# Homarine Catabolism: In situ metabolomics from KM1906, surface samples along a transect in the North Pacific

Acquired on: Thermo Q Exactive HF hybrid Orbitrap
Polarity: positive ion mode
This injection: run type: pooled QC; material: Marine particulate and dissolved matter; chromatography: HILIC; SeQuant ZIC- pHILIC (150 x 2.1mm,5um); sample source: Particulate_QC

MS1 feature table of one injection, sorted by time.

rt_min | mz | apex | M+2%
1.48 | 314.269 | 3.1e4 | -
1.48 | 106.066 | 2.8e4 | -
1.48 | 82.053 | 2.7e4 | -
1.48 | 387.215 | 2.3e4 | -
1.50 | 169.086 | 8.6e4 | -
1.50 | 280.158 | 6.0e4 | -
1.50 | 367.285 | 5.2e4 | -
1.50 | 288.217 | 4.0e4 | -
1.50 | 349.274 | 3.2e4 | -
1.50 | 289.216 | 3.1e4 | -
1.50 | 344.220 | 2.9e4 | -
1.50 | 173.133 | 2.8e4 | -
1.51 | 289.180 | 1.8e5 | -
1.51 | 299.162 | 1.4e5 | -
1.51 | 297.206 | 1.3e5 | -
1.51 | 356.243 | 1.2e5 | -
1.51 | 344.243 | 1.0e5 | -
1.51 | 406.295 | 1.0e5 | -
1.51 | 334.238 | 9.4e4 | -
1.51 | 378.264 | 8.5e4 | -
1.51 | 342.264 | 7.9e4 | -
1.51 | 279.196 | 7.7e4 | -
1.51 | 271.169 | 7.0e4 | -
1.51 | 338.269 | 7.0e4 | -
1.51 | 358.295 | 5.1e4 | -
1.51 | 323.222 | 4.4e4 | -
1.51 | 420.274 | 4.0e4 | -
1.51 | 340.248 | 3.5e4 | -
1.51 | 125.082 | 3.1e4 | -
1.51 | 308.222 | 3.0e4 | -
1.51 | 316.285 | 2.9e4 | -
1.51 | 288.253 | 2.7e4 | -
1.53 | 275.201 | 1.9e5 | -
1.53 | 432.238 | 1.5e5 | -
1.53 | 243.183 | 1.3e5 | -
1.53 | 324.217 | 1.3e5 | -
1.53 | 422.290 | 1.1e5 | -
1.53 | 394.259 | 1.0e5 | -
1.53 | 415.212 | 1.0e5 | -
1.53 | 311.186 | 9.4e4 | -
1.53 | 330.264 | 8.1e4 | -
1.53 | 325.217 | 6.3e4 | -
1.53 | 303.232 | 5.2e4 | -
1.53 | 350.233 | 4.4e4 | -
1.53 | 263.164 | 4.3e4 | -
1.53 | 251.201 | 3.3e4 | -
1.53 | 60.058 | 3.1e4 | -
1.53 | 255.175 | 3.0e4 | -
1.53 | 318.243 | 2.9e4 | -
1.53 | 243.159 | 2.8e4 | -
1.53 | 145.101 | 2.7e4 | -
1.53 | 473.265 | 2.4e4 | -
1.53 | 236.074 | 2.4e4 | -
1.54 | 291.196 | 1.1e5 | -
1.54 | 326.232 | 8.4e4 | -
1.54 | 97.040 | 5.7e4 | -
1.54 | 314.233 | 3.6e4 | -
1.54 | 382.296 | 3.4e4 | -
1.54 | 436.270 | 3.4e4 | -
1.54 | 428.337 | 3.3e4 | -
1.54 | 129.070 | 3.1e4 | -
1.54 | 265.180 | 3.0e4 | -
1.54 | 365.269 | 2.9e4 | -
1.54 | 203.107 | 2.4e4 | -
1.56 | 354.264 | 2.1e5 | -
1.56 | 299.201 | 2.1e5 | -
1.56 | 307.227 | 1.3e5 | -
1.56 | 460.270 | 1.0e5 | -
1.56 | 410.254 | 7.9e4 | -
1.56 | 357.204 | 7.2e4 | -
1.56 | 404.207 | 5.9e4 | -
1.56 | 313.177 | 4.8e4 | -
1.56 | 287.164 | 4.1e4 | -
1.56 | 269.175 | 3.3e4 | -
1.56 | 386.290 | 3.1e4 | -
1.57 | 337.238 | 1.6e5 | -
1.57 | 368.243 | 1.5e5 | -
1.57 | 295.191 | 1.4e5 | -
1.57 | 304.176 | 1.1e5 | -
1.57 | 381.283 | 1.0e5 | -
1.57 | 315.196 | 6.5e4 | -
1.57 | 355.248 | 6.0e4 | -
1.57 | 328.248 | 5.8e4 | -
1.57 | 307.191 | 5.7e4 | -
1.57 | 366.228 | 5.5e4 | -
1.57 | 305.175 | 5.2e4 | -
1.57 | 313.201 | 4.9e4 | -
1.57 | 319.227 | 4.5e4 | -
1.57 | 329.173 | 4.3e4 | -
1.57 | 373.200 | 4.1e4 | -
1.57 | 401.230 | 3.7e4 | -
1.57 | 117.070 | 3.4e4 | -
1.57 | 231.138 | 3.3e4 | -
1.57 | 341.212 | 3.3e4 | -
1.57 | 175.112 | 3.0e4 | -
1.57 | 316.248 | 2.8e4 | -
1.57 | 217.122 | 2.7e4 | -
1.57 | 425.267 | 2.4e4 | -
1.59 | 255.159 | 1.1e5 | -
1.59 | 412.270 | 7.8e4 | -
1.59 | 267.196 | 5.4e4 | -
1.59 | 249.185 | 5.1e4 | -
1.59 | 302.233 | 5.1e4 | -
1.59 | 256.167 | 3.9e4 | -
1.59 | 335.184 | 3.3e4 | -
1.59 | 205.123 | 3.0e4 | -
1.59 | 233.154 | 2.9e4 | -
1.59 | 408.238 | 2.8e4 | -
1.59 | 161.133 | 2.8e4 | -
1.59 | 159.117 | 2.5e4 | -
1.61 | 98.985 | 1.9e5 | -
1.61 | 300.217 | 1.8e5 | -
1.61 | 424.306 | 1.4e5 | -
1.61 | 400.306 | 8.8e4 | -
1.61 | 211.109 | 8.2e4 | -
1.61 | 438.286 | 7.9e4 | -
1.61 | 333.206 | 7.7e4 | -
1.61 | 332.280 | 6.0e4 | -
1.61 | 343.227 | 5.7e4 | -
1.61 | 335.222 | 4.8e4 | -
1.61 | 140.011 | 4.8e4 | -
1.61 | 331.190 | 4.7e4 | -
1.61 | 236.113 | 4.6e4 | -
1.61 | 325.201 | 3.4e4 | -
1.61 | 295.227 | 3.2e4 | -
1.61 | 388.270 | 3.1e4 | -
1.61 | 215.164 | 3.0e4 | -
1.61 | 313.238 | 2.7e4 | -
1.62 | 316.212 | 1.4e5 | -
1.62 | 223.097 | 1.2e5 | -
1.62 | 376.306 | 7.7e4 | -
1.62 | 344.255 | 7.6e4 | -
1.62 | 269.211 | 6.4e4 | -
1.62 | 279.159 | 6.3e4 | -
1.62 | 340.212 | 6.2e4 | -
1.62 | 387.180 | 5.5e4 | -
1.62 | 239.128 | 5.0e4 | -
1.62 | 131.086 | 3.8e4 | -
1.62 | 133.101 | 3.8e4 | -
1.62 | 360.238 | 3.5e4 | -
1.62 | 191.164 | 3.2e4 | -
1.62 | 359.222 | 3.1e4 | -
1.62 | 219.138 | 3.1e4 | -
1.62 | 382.223 | 2.8e4 | -
1.64 | 190.050 | 5.2e4 | -
1.64 | 454.281 | 3.7e4 | -
1.64 | 452.265 | 2.8e4 | -
1.64 | 221.154 | 2.7e4 | -
1.64 | 157.122 | 2.5e4 | -
1.64 | 353.231 | 2.5e4 | -
1.64 | 348.275 | 2.4e4 | -
1.64 | 170.154 | 2.3e4 | -
1.65 | 268.155 | 4.7e4 | -
1.65 | 239.164 | 2.9e4 | -
1.65 | 211.170 | 2.6e4 | -
1.65 | 132.121 | 2.3e4 | -
1.67 | 260.151 | 5.6e4 | -
1.67 | 375.215 | 4.7e4 | -
1.67 | 348.202 | 3.7e4 | -
1.67 | 195.138 | 3.5e4 | -
1.67 | 331.248 | 3.4e4 | -
1.67 | 369.275 | 2.7e4 | -
1.67 | 227.301 | 2.4e4 | -
1.68 | 113.060 | 1.3e5 | -
1.68 | 384.238 | 6.9e4 | -
1.68 | 236.149 | 5.3e4 | -
1.68 | 219.123 | 4.7e4 | -
1.68 | 426.249 | 4.6e4 | -
1.68 | 346.259 | 4.0e4 | -
1.68 | 193.123 | 3.6e4 | -
1.68 | 107.050 | 2.3e4 | -
1.70 | 249.149 | 1.1e5 | -
1.70 | 267.159 | 8.7e4 | -
1.70 | 217.107 | 6.4e4 | -
1.70 | 261.129 | 5.0e4 | -
1.70 | 207.159 | 4.7e4 | -
1.70 | 181.122 | 4.4e4 | -
1.70 | 285.170 | 4.3e4 | -
1.70 | 101.060 | 4.3e4 | -
1.70 | 151.112 | 3.7e4 | -
1.70 | 234.134 | 3.0e4 | -
1.70 | 225.149 | 2.7e4 | -
1.72 | 398.291 | 1.4e5 | -
1.72 | 251.185 | 8.6e4 | -
1.72 | 347.184 | 7.5e4 | -
1.72 | 327.217 | 7.4e4 | -
1.72 | 346.223 | 7.0e4 | -
1.72 | 349.200 | 6.2e4 | -
1.72 | 313.155 | 5.4e4 | -
1.72 | 211.097 | 4.9e4 | -
1.72 | 374.290 | 4.1e4 | -
1.72 | 105.034 | 3.6e4 | -
1.72 | 286.202 | 3.4e4 | -
1.72 | 203.107 | 2.3e4 | -
1.73 | 564.360 | 2.0e5 | -
1.73 | 89.060 | 1.7e5 | -
1.73 | 372.275 | 1.4e5 | -
1.73 | 608.386 | 7.3e4 | -
1.73 | 330.239 | 7.2e4 | -
1.73 | 221.170 | 7.1e4 | -
